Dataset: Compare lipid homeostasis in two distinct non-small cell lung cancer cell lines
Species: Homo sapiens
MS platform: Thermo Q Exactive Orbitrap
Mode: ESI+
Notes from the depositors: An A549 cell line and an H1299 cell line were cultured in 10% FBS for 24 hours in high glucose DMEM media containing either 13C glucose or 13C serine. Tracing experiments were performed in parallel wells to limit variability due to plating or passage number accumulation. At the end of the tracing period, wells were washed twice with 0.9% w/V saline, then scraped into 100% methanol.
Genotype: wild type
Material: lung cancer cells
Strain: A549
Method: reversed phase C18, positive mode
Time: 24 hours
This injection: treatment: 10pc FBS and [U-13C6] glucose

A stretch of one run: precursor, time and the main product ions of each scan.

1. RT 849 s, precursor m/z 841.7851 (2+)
(86.096, 372)  (146.981, 326)  (184.073, 999)  (658.627, 785)  (782.621, 314)

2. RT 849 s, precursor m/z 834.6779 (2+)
(86.096, 97)  (184.073, 999)  (185.077, 125)  (264.267, 40)  (834.678, 150)

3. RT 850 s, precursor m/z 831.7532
(86.096, 95)  (125.000, 40)  (184.073, 999)

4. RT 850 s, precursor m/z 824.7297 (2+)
(86.096, 86)  (184.073, 999)  (185.077, 112)

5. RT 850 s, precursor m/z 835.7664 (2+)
(86.096, 83)  (184.073, 999)  (185.077, 47)

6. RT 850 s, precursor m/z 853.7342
(86.096, 550)  (146.982, 319)  (162.955, 258)  (184.073, 284)  (311.031, 46)
(590.435, 54)  (670.669, 999)  (696.109, 54)  (794.673, 261)

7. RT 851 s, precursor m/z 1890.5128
(149.044, 119)  (167.055, 235)  (225.043, 225)  (239.096, 210)  (283.030, 126)
(285.009, 858)  (286.010, 348)  (287.010, 131)  (299.061, 650)  (300.061, 193)
(342.995, 143)  (344.973, 154)  (355.069, 617)  (356.071, 417)  (357.067, 183)
(359.027, 999)  (360.028, 298)  (361.025, 250)  (624.887, 117)  (724.656, 135)
(1350.731, 144)  (1614.772, 123)

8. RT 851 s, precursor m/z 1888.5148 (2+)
(167.055, 258)  (225.042, 334)  (227.022, 99)  (239.095, 107)  (268.978, 188)
(285.009, 794)  (286.009, 161)  (299.061, 683)  (300.061, 188)  (303.019, 103)
(342.996, 90)  (344.977, 158)  (355.068, 999)  (356.069, 262)  (359.027, 883)
(360.026, 233)  (361.023, 87)  (429.088, 126)  (1102.118, 89)  (1286.497, 114)
(1516.870, 91)  (1536.067, 94)

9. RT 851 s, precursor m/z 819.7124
(86.096, 76)  (184.073, 999)

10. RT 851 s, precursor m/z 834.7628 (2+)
(86.096, 84)  (125.000, 41)  (184.073, 999)  (185.077, 143)

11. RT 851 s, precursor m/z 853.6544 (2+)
(81.369, 41)  (86.096, 657)  (119.598, 46)  (122.015, 43)  (122.188, 43)
(146.982, 364)  (162.955, 198)  (177.442, 49)  (184.073, 392)  (246.382, 58)
(264.786, 51)  (345.930, 52)  (382.020, 50)  (413.939, 55)  (540.728, 57)
(670.559, 58)  (670.669, 999)  (765.118, 52)  (794.672, 279)

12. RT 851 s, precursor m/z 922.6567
(67.075, 79)  (72.907, 96)  (86.096, 543)  (91.991, 161)  (136.910, 93)
(146.981, 373)  (165.180, 94)  (184.074, 215)  (453.264, 101)  (654.610, 999)
(657.621, 155)  (778.605, 884)  (781.618, 237)  (837.681, 170)

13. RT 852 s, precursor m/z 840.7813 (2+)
(86.096, 414)  (87.100, 46)  (146.981, 383)  (184.073, 999)  (185.077, 137)
(617.628, 42)  (654.603, 45)  (655.619, 52)  (656.620, 163)  (657.624, 962)
(780.613, 61)  (781.619, 379)

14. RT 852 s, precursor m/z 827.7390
(86.096, 81)  (184.073, 999)

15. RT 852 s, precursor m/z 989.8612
(223.744, 40)  (689.595, 999)  (989.859, 815)

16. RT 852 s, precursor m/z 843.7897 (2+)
(86.096, 248)  (146.981, 234)  (184.073, 999)  (185.077, 79)  (660.635, 504)
(784.627, 189)

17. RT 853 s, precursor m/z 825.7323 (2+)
(86.096, 81)  (184.073, 999)

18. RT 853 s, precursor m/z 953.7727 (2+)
(167.055, 136)  (223.063, 140)  (225.042, 325)  (268.978, 156)  (283.030, 81)
(285.009, 757)  (286.009, 190)  (287.007, 91)  (299.061, 759)  (300.061, 265)
(301.058, 115)  (355.069, 999)  (356.070, 319)  (357.067, 162)  (359.027, 756)
(360.029, 246)  (361.026, 116)  (371.098, 85)  (429.087, 134)  (654.615, 437)
(778.609, 350)  (837.681, 196)

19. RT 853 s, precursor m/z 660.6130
(153.003, 225)  (155.019, 252)  (171.014, 999)  (283.262, 145)  (391.304, 368)
(460.461, 58)  (497.240, 60)  (643.585, 254)

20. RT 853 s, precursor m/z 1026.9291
(121.148, 687)  (305.184, 734)  (535.591, 816)  (654.606, 893)  (764.183, 999)
(765.645, 875)

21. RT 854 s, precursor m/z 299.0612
(73.047, 92)  (91.057, 108)  (121.119, 72)  (135.003, 98)  (150.843, 85)
(221.852, 57)  (227.040, 114)  (249.849, 64)  (267.018, 84)  (268.997, 185)
(283.048, 530)  (285.027, 999)  (299.060, 347)

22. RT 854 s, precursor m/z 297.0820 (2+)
(281.050, 111)  (283.030, 187)  (299.061, 999)

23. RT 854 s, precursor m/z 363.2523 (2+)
(57.070, 862)  (149.023, 999)

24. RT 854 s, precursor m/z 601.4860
(94.030, 53)  (102.987, 53)  (103.024, 53)  (104.915, 54)  (143.840, 57)
(197.011, 209)  (198.990, 119)  (213.006, 367)  (214.985, 452)  (229.001, 999)
(230.981, 83)  (232.996, 113)  (247.012, 232)  (267.088, 124)  (281.105, 174)
(283.086, 116)  (299.079, 88)  (488.422, 62)  (578.370, 73)  (601.482, 289)

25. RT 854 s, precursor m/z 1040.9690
(74.096, 999)  (89.043, 44)  (99.931, 45)  (131.161, 54)  (145.915, 52)
(179.869, 46)  (354.696, 52)  (638.060, 60)  (654.620, 100)  (681.368, 51)
(778.614, 79)

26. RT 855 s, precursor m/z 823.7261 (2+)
(86.096, 83)  (184.073, 999)

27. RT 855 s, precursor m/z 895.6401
(86.096, 301)  (118.146, 47)  (134.928, 53)  (146.981, 285)  (174.159, 68)
(184.073, 280)  (191.860, 57)  (221.773, 52)  (268.092, 52)  (271.734, 63)
(313.916, 65)  (369.295, 56)  (388.275, 72)  (444.524, 60)  (509.515, 62)
(530.307, 59)  (654.615, 999)  (778.607, 836)  (837.678, 186)

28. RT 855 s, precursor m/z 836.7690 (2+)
(86.096, 80)  (184.073, 999)  (185.076, 50)  (495.258, 42)

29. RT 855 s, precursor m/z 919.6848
(86.096, 381)  (146.981, 469)  (160.135, 110)  (179.160, 105)  (184.073, 108)
(441.131, 113)  (654.613, 999)  (778.606, 881)  (837.672, 289)

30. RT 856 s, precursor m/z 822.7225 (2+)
(86.096, 97)  (184.073, 999)  (185.077, 115)
